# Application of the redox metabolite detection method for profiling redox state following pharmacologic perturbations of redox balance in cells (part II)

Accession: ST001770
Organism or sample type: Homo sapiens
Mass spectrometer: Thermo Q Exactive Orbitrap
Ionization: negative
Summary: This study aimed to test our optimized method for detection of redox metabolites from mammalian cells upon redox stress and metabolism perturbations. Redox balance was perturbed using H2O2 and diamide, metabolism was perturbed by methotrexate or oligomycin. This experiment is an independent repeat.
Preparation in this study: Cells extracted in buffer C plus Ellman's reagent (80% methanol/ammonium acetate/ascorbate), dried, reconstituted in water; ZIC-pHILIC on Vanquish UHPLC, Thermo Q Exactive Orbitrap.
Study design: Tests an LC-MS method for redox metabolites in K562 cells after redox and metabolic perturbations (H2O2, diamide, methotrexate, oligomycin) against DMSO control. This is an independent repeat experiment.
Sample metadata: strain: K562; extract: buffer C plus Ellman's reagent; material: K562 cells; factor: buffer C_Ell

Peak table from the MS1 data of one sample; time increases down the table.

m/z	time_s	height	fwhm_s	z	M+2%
447.037	604	1.1e5	11	-	-
275.042	604	9.4e4	16	-	-
95.980	604	8.7e4	52	-	-
171.067	604	7.3e4	32	-	-
100.040	604	7.3e4	9	-	-
570.075	604	6.5e4	11	-	-
234.026	604	6.2e4	10	-	-
359.038	605	1.5e5	11	-	-
499.062	605	7.4e4	11	-	-
393.095	606	6.3e5	10	1	-
259.023	606	3.5e5	10	-	-
274.105	606	3.3e5	10	1	-
604.132	606	3.2e5	10	1	25
759.133	606	3.0e5	9	-	-
313.045	606	2.8e5	11	1	-
211.026	606	2.7e5	11	-	-
637.061	606	1.8e5	10	1	-
231.998	606	1.4e5	12	-	-
815.171	606	1.3e5	9	-	-
102.970	606	1.3e5	9	-	-
274.042	606	1.2e5	16	-	-
122.025	606	1.2e5	17	-	-
247.976	606	1.0e5	12	-	-
192.991	606	9.4e4	13	-	-
415.077	606	7.5e4	16	-	-
159.030	606	6.7e4	13	-	-
218.104	606	6.3e4	11	-	-
157.014	606	6.0e4	15	-	-
632.103	607	9.8e5	8	1	-
289.995	607	5.5e5	9	1	-
261.038	607	6.4e4	11	-	-
88.040	608	1.0e6	24	-	-
232.011	608	9.0e5	13	1	-
120.981	608	7.6e5	11	-	-
130.062	608	5.7e5	11	-	-
298.070	608	4.8e5	10	1	-
443.048	608	3.8e5	9	1	-
843.144	608	3.2e5	9	-	-
176.936	608	2.2e5	11	-	-
210.018	608	1.8e5	9	-	-
164.057	608	1.8e5	19	-	-
232.946	608	1.7e5	18	-	-
654.086	608	1.4e5	10	1	-
606.035	608	1.3e5	11	-	-
403.054	608	1.3e5	6	-	-
377.035	608	1.3e5	11	-	-
501.031	608	1.3e5	8	-	-
534.065	608	1.2e5	10	-	-
313.129	608	1.1e5	12	-	-
484.075	608	1.0e5	10	-	-
203.068	608	8.8e4	9	-	-
265.986	608	6.4e4	10	-	-
311.977	608	6.3e4	11	-	-
817.116	610	2.3e5	11	1	-
755.081	610	1.6e5	15	-	-
111.020	610	1.1e5	17	-	-
494.047	610	1.0e5	12	-	-
335.017	610	7.9e4	25	-	-
185.155	610	7.5e4	54	-	-
465.066	610	7.5e4	15	1	-
563.071	610	7.3e4	12	-	-
789.145	610	7.2e4	15	-	-
294.050	610	6.3e4	12	-	-
113.055	610	6.1e4	13	-	-
613.143	612	6.9e5	12	1	5
380.027	612	3.5e5	9	1	-
243.099	612	9.9e4	13	-	-
248.957	612	8.8e4	9	-	-
493.027	612	8.1e4	9	-	-
345.024	613	8.2e5	11	1	1
377.014	613	3.0e5	9	1	-
152.989	613	2.8e5	45	-	-
199.171	613	2.8e5	176	-	-
80.965	613	2.4e5	30	-	-
839.099	613	2.0e5	13	-	-
186.953	613	1.9e5	19	-	-
447.942	613	1.0e5	6	-	-
591.064	613	8.8e4	7	-	-
74.994	613	8.6e4	39	-	-
135.045	613	7.4e4	39	-	-
187.098	613	7.2e4	30	-	-
145.051	613	7.1e4	41	-	-
92.022	613	6.9e4	28	-	-
443.035	613	6.6e4	10	-	-
277.956	613	6.6e4	11	-	-
344.039	613	6.1e4	4	-	-
379.029	614	7.9e5	10	-	-
338.990	614	6.7e5	6	1	-
628.060	614	3.4e5	13	1	7
202.072	615	1.5e5	15	-	-
407.028	615	1.4e5	10	1	-
425.039	615	1.0e5	11	-	-
197.977	615	8.1e4	9	-	-
152.035	615	8.1e4	30	-	-
673.056	615	7.1e4	10	-	-
279.233	616	1.4e5	6	-	-
258.039	617	4.7e5	10	1	-
260.024	617	3.5e5	15	-	-
205.160	619	1.2e5	56	-	-
191.010	619	1.0e5	7	-	-
241.218	619	8.0e4	21	-	-
305.052	619	7.3e4	11	-	-
181.014	619	6.1e4	32	-	-
100.986	621	2.5e5	47	-	-
382.551	621	2.2e5	13	-	-
425.004	621	1.5e5	19	1	-
866.130	621	1.0e5	15	-	-
432.560	621	8.9e4	10	-	-
143.072	621	8.1e4	32	-	-
171.041	621	7.2e4	17	-	-
229.083	621	6.0e4	13	-	-
253.050	623	4.0e5	10	1	-
90.971	623	2.6e5	39	-	-
239.017	623	1.8e5	11	-	-
76.970	623	1.7e5	128	-	-
149.034	623	1.2e5	20	-	-
213.002	623	1.1e5	13	-	-
142.999	623	1.0e5	33	-	-
361.039	623	9.0e4	11	-	-
295.071	623	8.2e4	12	-	-
96.978	623	6.7e4	11	-	-
254.698	623	6.7e4	12	-	-
419.069	625	4.3e5	19	1	-
347.041	625	3.0e5	12	-	-
213.982	626	2.4e5	128	-	-
295.886	626	1.9e5	29	-	-
297.883	626	1.7e5	28	-	-
105.038	626	1.5e5	11	-	-
130.999	626	1.4e5	26	-	-
281.028	626	1.1e5	11	1	-
112.012	626	9.5e4	20	-	-
198.986	626	8.6e4	35	-	-
197.978	626	8.5e4	24	-	-
321.047	627	6.3e4	10	-	-
148.033	628	5.8e5	30	-	-
149.028	628	3.9e5	11	-	-
166.054	628	3.9e5	241	-	-
152.981	628	3.4e5	15	-	-
231.028	628	2.4e5	10	-	-
405.030	628	2.1e5	12	-	-
439.050	628	1.8e5	14	1	40
343.029	628	1.6e5	12	-	-
504.010	628	1.5e5	12	1	-
166.996	628	1.1e5	11	-	-
233.078	628	1.1e5	13	-	-
163.062	628	9.4e4	37	-	-
380.048	628	9.3e4	15	-	-
239.060	628	9.2e4	95	-	-
98.025	628	7.6e4	33	-	-
169.099	628	7.5e4	50	-	-
166.044	628	7.0e4	26	-	-
110.991	628	6.6e4	37	-	-
251.017	628	6.4e4	10	-	-
72.993	628	6.2e4	22	-	-
421.025	629	9.2e4	9	-	-
421.040	630	5.2e5	14	1	35
140.012	630	3.2e5	13	-	-
303.049	630	1.6e5	11	-	-
228.997	630	1.6e5	9	-	-
263.097	630	8.8e4	23	-	-
399.043	630	8.6e4	9	-	-
511.963	630	8.5e4	12	1	-
131.024	630	7.6e4	26	-	-
266.088	630	7.1e4	10	-	-
437.035	631	2.1e5	8	-	-
248.979	631	1.1e5	4	-	-
409.044	632	7.8e5	4	1	-
407.028	632	6.9e5	4	1	-
425.039	632	6.4e5	4	-	-
391.033	632	4.6e5	5	1	-
427.055	632	3.9e5	4	-	-
239.035	632	2.4e5	10	-	-
423.023	632	2.4e5	4	-	-
408.048	632	2.0e5	4	-	-
453.994	632	1.9e5	8	-	-
424.042	632	1.7e5	4	-	-
406.032	632	1.7e5	6	-	-
310.979	632	1.6e5	5	-	-
459.032	632	1.3e5	6	-	-
408.957	632	1.3e5	6	-	-
390.037	632	1.1e5	7	-	-
440.999	632	9.2e4	5	-	-
326.974	632	8.9e4	5	-	-
422.027	632	7.8e4	4	-	-
426.058	632	7.3e4	6	-	-
201.052	632	6.2e4	9	-	-
459.906	632	6.1e4	34	-	-
230.968	632	6.1e4	4	-	-
427.965	632	6.0e4	9	-	-
260.089	633	7.7e4	21	-	-
520.965	633	7.1e4	7	-	-
288.997	634	1.1e6	11	1	-
307.008	634	4.8e5	12	-	-
409.960	634	2.1e5	8	-	-
446.949	634	1.3e5	5	-	-
424.967	634	1.3e5	7	-	-
405.983	634	1.2e5	10	-	-
489.994	634	1.2e5	17	-	-
96.959	634	1.1e5	9	-	-
155.000	634	1.1e5	9	-	-
